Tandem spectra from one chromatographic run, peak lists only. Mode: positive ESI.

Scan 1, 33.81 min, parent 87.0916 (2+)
87.092 : 100
70.065 : 65
69.034 : 2
59.061 : 5
59.049 : 7
53.039 : 2

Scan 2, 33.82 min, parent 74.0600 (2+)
74.060 : 100
57.034 : 26
56.050 : 17

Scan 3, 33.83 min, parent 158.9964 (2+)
153.007 : 4
136.000 : 3
134.996 : 42
131.086 : 4
117.989 : 7
116.986 : 83
99.979 : 7
98.975 : 100
72.044 : 9
56.965 : 10

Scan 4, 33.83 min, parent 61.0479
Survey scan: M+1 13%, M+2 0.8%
61.048 : 100
61.042 : 17

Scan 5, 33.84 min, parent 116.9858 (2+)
134.996 : 42
116.986 : 78
100.112 : 1
98.975 : 100
72.044 : 6
59.061 : 4
58.065 : 1
57.935 : 1
56.965 : 43

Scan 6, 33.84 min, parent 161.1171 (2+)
179.040 : 5
143.036 : 5
137.030 : 32
133.101 : 5
133.065 : 18
119.086 : 8
119.019 : 100
105.070 : 11
101.008 : 18
87.044 : 27

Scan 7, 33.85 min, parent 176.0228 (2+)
176.023 : 6
158.012 : 6
152.969 : 12
151.985 : 12
134.996 : 41
133.975 : 26
131.995 : 7
116.986 : 76
116.972 : 20
98.975 : 100

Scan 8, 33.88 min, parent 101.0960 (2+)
119.019 : 9
83.049 : 2
60.045 : 3
59.061 : 16
59.049 : 7
58.961 : 3
57.070 : 100
56.050 : 3
55.055 : 30
53.003 : 6

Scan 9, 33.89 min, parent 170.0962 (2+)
170.096 : 100
111.092 : 15
93.057 : 9
92.049 : 9
70.065 : 2
59.061 : 1

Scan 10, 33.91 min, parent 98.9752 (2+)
116.986 : 35
98.975 : 68
71.049 : 1
56.965 : 100

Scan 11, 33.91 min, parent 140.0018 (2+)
153.007 : 5
134.996 : 40
116.986 : 80
98.975 : 100
56.965 : 14

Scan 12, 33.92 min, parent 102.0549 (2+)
102.055 : 21
84.081 : 3
84.044 : 27
74.060 : 7
60.081 : 11
60.045 : 12
58.074 : 13
58.065 : 3
57.070 : 12
56.050 : 100

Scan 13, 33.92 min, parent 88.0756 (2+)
88.076 : 100
76.515 : 1
72.998 : 3
71.069 : 1
71.049 : 2
70.065 : 29
67.510 : 1
60.045 : 3
53.003 : 1

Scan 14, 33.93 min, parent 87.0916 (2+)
87.092 : 100
70.065 : 66
69.034 : 3
59.061 : 4
59.049 : 8
58.065 : 1
53.039 : 1

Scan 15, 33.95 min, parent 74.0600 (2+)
74.060 : 100
57.034 : 25
56.050 : 14

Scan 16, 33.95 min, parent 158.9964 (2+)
153.007 : 4
136.000 : 4
134.996 : 38
131.086 : 4
117.989 : 6
116.986 : 79
99.979 : 7
98.975 : 100
72.044 : 8
56.965 : 11

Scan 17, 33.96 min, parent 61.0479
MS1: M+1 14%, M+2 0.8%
61.048 : 100
61.042 : 16

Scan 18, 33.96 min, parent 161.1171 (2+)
179.040 : 5
143.036 : 5
137.030 : 31
133.101 : 7
133.065 : 18
119.086 : 9
119.019 : 100
105.070 : 9
101.008 : 16
87.044 : 22

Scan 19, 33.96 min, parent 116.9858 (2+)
134.996 : 40
116.986 : 78
100.112 : 1
98.975 : 100
76.076 : 1
72.044 : 5
59.061 : 3
57.935 : 2
56.965 : 44

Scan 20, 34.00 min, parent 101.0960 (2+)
119.019 : 8
83.049 : 2
60.045 : 3
59.061 : 13
59.049 : 5
58.961 : 2
57.070 : 100
56.050 : 3
55.055 : 30
53.003 : 6

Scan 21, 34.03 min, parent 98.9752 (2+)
116.986 : 37
98.975 : 69
71.049 : 1
56.965 : 100

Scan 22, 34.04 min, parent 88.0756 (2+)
88.076 : 100
72.998 : 3
71.069 : 2
71.049 : 3
70.065 : 31
60.045 : 4
56.965 : 1
56.050 : 1

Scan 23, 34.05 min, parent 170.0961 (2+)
170.096 : 100
163.977 : 1
145.967 : 1
111.092 : 14
93.057 : 8
92.049 : 8
70.065 : 2
68.050 : 1
59.061 : 1

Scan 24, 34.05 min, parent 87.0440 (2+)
87.044 : 73
70.065 : 100
69.034 : 5
59.061 : 7
59.049 : 17
58.065 : 2
53.039 : 2

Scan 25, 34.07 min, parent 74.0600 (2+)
74.060 : 100
57.034 : 25
56.050 : 12

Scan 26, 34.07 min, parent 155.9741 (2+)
155.974 : 8
150.969 : 100
132.958 : 78
129.995 : 10
111.984 : 28
90.948 : 6
88.968 : 12
72.937 : 8
70.958 : 28
58.065 : 8

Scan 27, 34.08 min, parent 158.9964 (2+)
153.007 : 4
136.000 : 4
134.996 : 40
131.086 : 6
117.989 : 7
116.986 : 82
99.979 : 8
98.975 : 100
72.044 : 9
56.965 : 10

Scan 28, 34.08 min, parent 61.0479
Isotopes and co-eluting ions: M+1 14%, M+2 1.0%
61.048 : 100
61.042 : 18

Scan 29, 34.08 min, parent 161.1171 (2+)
179.040 : 6
143.036 : 6
137.030 : 31
133.101 : 7
133.065 : 19
119.086 : 6
119.019 : 100
105.070 : 8
101.008 : 16
87.044 : 29

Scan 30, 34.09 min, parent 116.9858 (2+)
134.996 : 40
116.986 : 81
100.112 : 1
98.975 : 100
76.076 : 1
75.055 : 1
72.044 : 6
59.061 : 3
57.935 : 2
56.965 : 41

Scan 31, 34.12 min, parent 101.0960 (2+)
119.019 : 8
60.045 : 3
59.061 : 12
59.049 : 6
58.961 : 2
57.070 : 100
56.965 : 2
56.050 : 3
55.055 : 32
53.003 : 6

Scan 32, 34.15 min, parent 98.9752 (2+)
116.986 : 38
98.975 : 71
71.049 : 1
56.965 : 100

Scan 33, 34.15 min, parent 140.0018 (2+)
153.007 : 4
134.996 : 40
116.986 : 77
98.975 : 100
56.965 : 13

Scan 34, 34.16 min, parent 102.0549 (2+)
102.055 : 23
84.081 : 3
84.044 : 29
74.060 : 8
60.081 : 13
60.045 : 16
58.074 : 13
58.065 : 3
57.070 : 12
56.050 : 100

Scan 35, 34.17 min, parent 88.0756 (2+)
88.076 : 100
76.515 : 1
72.998 : 4
71.069 : 1
71.049 : 2
70.065 : 29
60.045 : 3
56.965 : 1
56.050 : 1

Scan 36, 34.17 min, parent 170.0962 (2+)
170.096 : 100
111.092 : 12
93.057 : 7
92.049 : 8
70.065 : 2
68.049 : 1
59.061 : 1

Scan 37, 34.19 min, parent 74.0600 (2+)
74.060 : 100
57.034 : 32
56.050 : 13

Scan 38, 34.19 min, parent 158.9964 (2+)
153.007 : 5
134.997 : 43
131.086 : 5
117.989 : 5
116.986 : 81
114.055 : 4
99.979 : 8
98.975 : 100
72.044 : 9
56.965 : 11

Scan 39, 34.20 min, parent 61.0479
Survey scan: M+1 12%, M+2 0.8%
61.048 : 100
61.042 : 17

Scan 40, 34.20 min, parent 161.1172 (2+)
179.040 : 6
143.036 : 6
137.030 : 30
133.101 : 8
133.065 : 18
119.086 : 7
119.019 : 100
105.070 : 6
101.008 : 13
87.044 : 27

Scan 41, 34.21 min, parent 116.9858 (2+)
134.996 : 41
116.986 : 83
98.975 : 100
75.055 : 1
72.081 : 1
72.044 : 6
59.061 : 4
58.065 : 1
57.935 : 1
56.965 : 44

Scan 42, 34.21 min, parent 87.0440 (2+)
87.044 : 61
70.065 : 100
69.034 : 4
59.061 : 5
59.049 : 13
58.065 : 1
53.039 : 2

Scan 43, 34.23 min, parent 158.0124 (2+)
153.007 : 2
152.969 : 6
134.996 : 20
134.959 : 3
131.996 : 1
116.986 : 60
116.972 : 18
98.975 : 100
97.991 : 1
56.965 : 6

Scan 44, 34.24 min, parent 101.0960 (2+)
119.019 : 8
83.049 : 2
60.045 : 3
59.061 : 14
59.049 : 6
58.961 : 2
57.070 : 100
56.050 : 3
55.055 : 32
53.003 : 6

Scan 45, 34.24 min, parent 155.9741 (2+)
173.985 : 7
155.974 : 7
150.969 : 100
132.958 : 71
129.995 : 10
111.984 : 31
90.948 : 7
88.968 : 13
72.937 : 6
70.958 : 28

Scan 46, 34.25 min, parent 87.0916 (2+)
87.092 : 100
70.065 : 68
69.034 : 2
59.061 : 5
59.049 : 7

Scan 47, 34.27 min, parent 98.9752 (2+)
116.986 : 37
98.975 : 71
71.049 : 1
56.965 : 100

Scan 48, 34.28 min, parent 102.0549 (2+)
102.055 : 23
84.081 : 4
84.044 : 30
74.060 : 9
60.081 : 14
60.045 : 16
58.074 : 16
58.065 : 3
57.070 : 13
56.050 : 100

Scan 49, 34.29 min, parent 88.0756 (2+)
88.076 : 100
72.998 : 3
71.069 : 1
71.049 : 2
70.065 : 29
60.045 : 3
56.050 : 1
53.039 : 1

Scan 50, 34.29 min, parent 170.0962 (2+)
170.096 : 100
163.977 : 1
111.092 : 13
93.057 : 7
92.049 : 8
70.065 : 2
68.050 : 1
59.061 : 1

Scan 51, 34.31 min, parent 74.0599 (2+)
74.060 : 100
59.037 : 2
57.034 : 26
56.050 : 14

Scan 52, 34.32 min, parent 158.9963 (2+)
153.007 : 4
134.996 : 39
131.086 : 6
117.989 : 7
116.986 : 76
114.055 : 4
99.979 : 6
98.975 : 100
72.044 : 8
56.965 : 9

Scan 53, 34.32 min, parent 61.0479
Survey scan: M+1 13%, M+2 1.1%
61.048 : 100
61.042 : 17

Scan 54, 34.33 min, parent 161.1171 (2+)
179.040 : 8
143.036 : 5
137.029 : 26
133.101 : 7
133.065 : 21
119.085 : 6
119.019 : 100
105.070 : 10
101.008 : 15
87.044 : 30

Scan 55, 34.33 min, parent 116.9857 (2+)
134.996 : 38
116.986 : 80
100.112 : 2
98.975 : 100
76.076 : 1
72.044 : 6
59.061 : 3
57.935 : 1
56.965 : 41

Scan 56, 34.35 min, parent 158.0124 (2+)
153.007 : 2
152.969 : 5
134.996 : 22
134.959 : 2
116.986 : 61
116.972 : 16
116.002 : 1
98.975 : 100
97.991 : 2
56.965 : 5

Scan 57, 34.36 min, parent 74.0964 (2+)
91.622 : 1
74.096 : 100
57.034 : 10
56.050 : 5

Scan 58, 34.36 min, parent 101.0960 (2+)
119.019 : 7
83.049 : 2
60.045 : 3
59.061 : 14
59.049 : 7
58.961 : 2
57.070 : 100
56.050 : 2
55.055 : 31
53.003 : 6

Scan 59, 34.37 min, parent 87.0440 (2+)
90.948 : 6
87.044 : 85
72.937 : 8
70.065 : 100
69.034 : 6
59.061 : 7
59.049 : 13
58.065 : 2
53.039 : 2

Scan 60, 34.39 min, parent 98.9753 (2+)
116.986 : 36
98.975 : 69
71.049 : 1
56.965 : 100

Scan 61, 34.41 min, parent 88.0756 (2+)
88.076 : 100
72.998 : 4
71.068 : 1
71.049 : 1
70.065 : 30
60.045 : 3
56.050 : 1

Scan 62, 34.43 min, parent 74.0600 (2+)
74.060 : 100
57.034 : 24
56.050 : 12

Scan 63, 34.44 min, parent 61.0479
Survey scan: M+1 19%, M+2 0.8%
61.048 : 100
61.042 : 18

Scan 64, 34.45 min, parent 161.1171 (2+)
179.040 : 5
143.036 : 7
137.030 : 31
133.101 : 5
133.065 : 18
119.085 : 7
119.019 : 100
105.070 : 8
101.008 : 14
87.044 : 25

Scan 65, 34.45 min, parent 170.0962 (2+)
170.096 : 100
163.977 : 1
111.092 : 13
93.057 : 8
92.049 : 8
70.065 : 2
68.049 : 1
59.061 : 1

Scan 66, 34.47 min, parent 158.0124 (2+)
153.007 : 2
152.969 : 6
134.996 : 22
134.959 : 3
131.995 : 2
116.986 : 63
116.972 : 19
98.975 : 100
57.935 : 2
56.965 : 5

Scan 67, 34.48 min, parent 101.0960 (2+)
119.019 : 7
83.049 : 3
60.045 : 3
59.061 : 14
59.049 : 7
58.961 : 3
57.070 : 100
56.050 : 3
55.055 : 29
53.003 : 6

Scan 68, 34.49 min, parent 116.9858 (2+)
134.996 : 42
116.986 : 79
100.112 : 2
98.975 : 100
72.044 : 7
59.061 : 4
59.049 : 1
58.065 : 1
57.935 : 2
56.965 : 43

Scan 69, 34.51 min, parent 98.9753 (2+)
116.986 : 37
98.975 : 68
71.049 : 2
56.965 : 100

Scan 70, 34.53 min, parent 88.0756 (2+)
88.076 : 100
76.515 : 1
72.998 : 4
71.069 : 1
71.049 : 2
70.065 : 29
60.045 : 3
56.965 : 1
56.050 : 1
53.003 : 1

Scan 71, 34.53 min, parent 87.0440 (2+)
87.044 : 75
70.065 : 100
69.034 : 2
59.061 : 8
59.049 : 13
53.039 : 2

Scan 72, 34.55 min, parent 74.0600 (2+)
74.060 : 100
57.034 : 25
56.050 : 13

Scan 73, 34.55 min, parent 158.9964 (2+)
153.967 : 4
153.007 : 4
134.997 : 41
131.086 : 6
117.989 : 7
116.986 : 80
99.979 : 8
98.975 : 100
72.044 : 9
56.965 : 11

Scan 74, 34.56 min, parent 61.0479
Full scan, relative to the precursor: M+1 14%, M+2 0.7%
61.048 : 100
61.042 : 18

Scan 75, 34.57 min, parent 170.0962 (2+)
170.096 : 100
112.076 : 1
111.092 : 13
93.057 : 8
92.049 : 8
70.065 : 2
68.049 : 1
59.061 : 1

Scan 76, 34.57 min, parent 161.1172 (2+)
179.040 : 9
143.036 : 6
137.030 : 31
133.101 : 6
133.065 : 24
119.086 : 9
119.019 : 100
105.070 : 7
101.008 : 13
87.044 : 30

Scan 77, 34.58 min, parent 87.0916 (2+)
87.092 : 100
70.065 : 68
69.034 : 4
60.045 : 1
59.061 : 4
59.049 : 9
58.065 : 1
53.039 : 1

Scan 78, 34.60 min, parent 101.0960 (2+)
119.019 : 7
83.049 : 2
60.045 : 2
59.061 : 11
59.049 : 6
58.961 : 2
57.070 : 100
56.050 : 3
55.055 : 30
53.003 : 6

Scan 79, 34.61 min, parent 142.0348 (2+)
160.045 : 29
142.035 : 73
137.030 : 30
136.046 : 6
124.024 : 6
119.019 : 100
118.035 : 8
101.008 : 23
100.024 : 2
60.045 : 5

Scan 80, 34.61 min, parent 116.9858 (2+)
134.996 : 41
116.986 : 83
100.112 : 1
98.975 : 100
72.081 : 1
72.044 : 7
59.061 : 3
58.065 : 1
57.935 : 2
56.965 : 43

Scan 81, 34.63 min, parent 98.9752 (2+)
116.986 : 37
98.975 : 65
71.049 : 2
56.965 : 100

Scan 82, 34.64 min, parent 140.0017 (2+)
153.007 : 4
134.996 : 42
116.986 : 84
98.975 : 100
91.622 : 1
56.965 : 13

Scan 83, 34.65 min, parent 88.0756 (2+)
91.622 : 1
88.076 : 100
72.998 : 4
71.069 : 1
71.049 : 2
70.065 : 31
60.045 : 2
56.965 : 1
56.050 : 1

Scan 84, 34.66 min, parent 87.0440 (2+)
87.044 : 76
70.065 : 100
69.033 : 2
60.045 : 2
59.061 : 7
59.049 : 11
58.065 : 2
53.039 : 3

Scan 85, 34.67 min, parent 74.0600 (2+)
74.060 : 100
57.034 : 30
56.050 : 14

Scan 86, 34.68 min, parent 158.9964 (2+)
153.007 : 4
134.996 : 41
131.086 : 5
117.989 : 6
116.986 : 79
114.055 : 4
99.979 : 8
98.975 : 100
72.044 : 10
56.965 : 11

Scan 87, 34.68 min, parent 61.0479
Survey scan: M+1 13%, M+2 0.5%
61.048 : 100
61.042 : 17

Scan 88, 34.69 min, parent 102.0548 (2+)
102.055 : 21
84.081 : 4
84.044 : 31
74.060 : 6
60.081 : 13
60.045 : 14
58.074 : 12
57.070 : 12
56.050 : 100
55.055 : 3

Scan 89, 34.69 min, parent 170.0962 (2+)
170.096 : 100
111.092 : 15
93.057 : 8
92.049 : 8
70.065 : 2
68.050 : 1
59.061 : 1

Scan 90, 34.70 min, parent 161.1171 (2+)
179.040 : 5
143.036 : 5
137.030 : 30
133.101 : 5
133.065 : 22
119.086 : 10
119.019 : 100
105.070 : 8
101.008 : 17
87.044 : 30

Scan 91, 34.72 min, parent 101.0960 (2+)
119.019 : 6
60.045 : 3
59.061 : 14
59.049 : 8
58.961 : 2
57.070 : 100
56.050 : 3
55.055 : 29
53.039 : 1
53.003 : 6

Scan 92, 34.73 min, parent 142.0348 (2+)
160.045 : 30
142.035 : 71
137.030 : 35
136.045 : 6
124.024 : 7
119.019 : 100
118.035 : 8
101.008 : 21
97.065 : 3
60.045 : 4

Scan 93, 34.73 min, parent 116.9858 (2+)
134.996 : 42
116.986 : 83
100.112 : 2
98.975 : 100
75.055 : 2
72.044 : 7
59.061 : 3
58.065 : 1
57.935 : 2
56.965 : 44

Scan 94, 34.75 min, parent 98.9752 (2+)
116.986 : 37
98.975 : 67
71.049 : 1
56.965 : 100

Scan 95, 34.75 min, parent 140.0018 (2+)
153.007 : 5
134.996 : 41
116.986 : 84
98.975 : 100
56.965 : 14

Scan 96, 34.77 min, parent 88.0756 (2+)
88.076 : 100
76.515 : 1
72.998 : 4
71.069 : 2
71.049 : 2
70.065 : 27
60.045 : 3
56.965 : 1
56.050 : 1
53.039 : 1

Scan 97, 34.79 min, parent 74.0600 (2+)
74.060 : 100
57.034 : 28
56.050 : 13

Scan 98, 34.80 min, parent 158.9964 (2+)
153.007 : 5
134.996 : 39
131.085 : 5
117.989 : 6
116.986 : 83
114.055 : 4
99.979 : 9
98.975 : 100
72.044 : 9
56.965 : 12

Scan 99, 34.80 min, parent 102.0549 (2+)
102.055 : 23
85.028 : 4
84.081 : 4
84.044 : 31
74.060 : 7
60.081 : 13
60.045 : 14
58.074 : 14
57.070 : 10
56.050 : 100

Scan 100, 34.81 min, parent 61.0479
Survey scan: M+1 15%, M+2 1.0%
61.048 : 100
61.042 : 18

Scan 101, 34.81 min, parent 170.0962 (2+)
170.096 : 100
163.977 : 1
112.075 : 1
111.092 : 15
93.057 : 9
92.049 : 8
70.065 : 2
68.049 : 1
59.061 : 1

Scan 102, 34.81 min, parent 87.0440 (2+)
87.044 : 78
70.065 : 100
69.034 : 6
59.061 : 6
59.049 : 11
53.039 : 2

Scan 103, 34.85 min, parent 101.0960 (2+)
119.019 : 7
83.049 : 3
60.045 : 3
59.061 : 11
59.049 : 8
58.961 : 2
57.070 : 100
56.050 : 2
55.055 : 29
53.003 : 7

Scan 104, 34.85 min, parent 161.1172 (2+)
179.040 : 8
143.036 : 8
137.030 : 26
133.101 : 7
133.065 : 29
119.086 : 12
119.019 : 100
105.070 : 9
101.008 : 18
87.044 : 33

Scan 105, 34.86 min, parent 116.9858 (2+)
134.996 : 36
116.986 : 73
100.112 : 1
98.975 : 100
76.076 : 1
75.055 : 1
72.044 : 7
59.061 : 3
58.065 : 1
56.965 : 39

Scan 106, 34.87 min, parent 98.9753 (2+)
116.986 : 37
98.975 : 70
71.049 : 1
56.965 : 100

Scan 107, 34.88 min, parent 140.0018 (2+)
153.007 : 4
134.996 : 38
116.986 : 79
98.975 : 100
56.965 : 12

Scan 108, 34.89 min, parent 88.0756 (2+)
88.076 : 100
76.515 : 1
72.998 : 3
71.069 : 1
71.049 : 2
70.065 : 30
60.045 : 3
56.965 : 1
56.050 : 1
53.039 : 1

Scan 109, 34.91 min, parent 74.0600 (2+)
74.060 : 100
59.037 : 2
57.034 : 30
56.050 : 14

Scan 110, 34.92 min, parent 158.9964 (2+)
153.007 : 3
134.996 : 40
131.086 : 5
117.989 : 6
116.986 : 74
114.055 : 3
99.979 : 7
98.975 : 100
72.044 : 9
56.965 : 11

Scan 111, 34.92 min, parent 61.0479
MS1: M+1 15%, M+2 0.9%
61.048 : 100
61.042 : 16

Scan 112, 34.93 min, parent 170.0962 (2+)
175.972 : 1
170.096 : 100
111.092 : 14
93.057 : 8
92.049 : 8
70.065 : 2
59.061 : 1

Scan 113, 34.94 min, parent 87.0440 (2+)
87.044 : 58
70.065 : 100
69.034 : 6
59.061 : 9
59.049 : 10
58.065 : 1

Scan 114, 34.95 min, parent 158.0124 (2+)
153.007 : 2
152.969 : 6
134.997 : 24
134.959 : 2
131.995 : 2
116.986 : 65
116.972 : 16
116.002 : 1
98.975 : 100
56.965 : 6

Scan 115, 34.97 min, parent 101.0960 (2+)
119.019 : 6
83.049 : 2
60.045 : 3
59.061 : 14
59.049 : 6
58.961 : 2
57.070 : 100
56.050 : 3
55.055 : 31
53.003 : 6

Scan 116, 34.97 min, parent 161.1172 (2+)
179.040 : 7
143.036 : 6
137.030 : 31
133.065 : 27
119.085 : 10
119.019 : 100
105.070 : 10
101.008 : 16
91.623 : 8
87.044 : 34

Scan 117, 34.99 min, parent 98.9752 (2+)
116.986 : 37
98.975 : 66
71.049 : 2
56.965 : 100

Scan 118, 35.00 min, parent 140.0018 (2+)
153.007 : 5
134.996 : 38
116.986 : 73
98.975 : 100
56.965 : 13

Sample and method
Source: Mus musculus
Mass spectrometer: Thermo Exactive Plus Orbitrap
Time: 9 h
Genotype: wild type
Material: bone marrow-derived macrophages
Treatment: LPS
Method: HILIC, positive mode
Sample: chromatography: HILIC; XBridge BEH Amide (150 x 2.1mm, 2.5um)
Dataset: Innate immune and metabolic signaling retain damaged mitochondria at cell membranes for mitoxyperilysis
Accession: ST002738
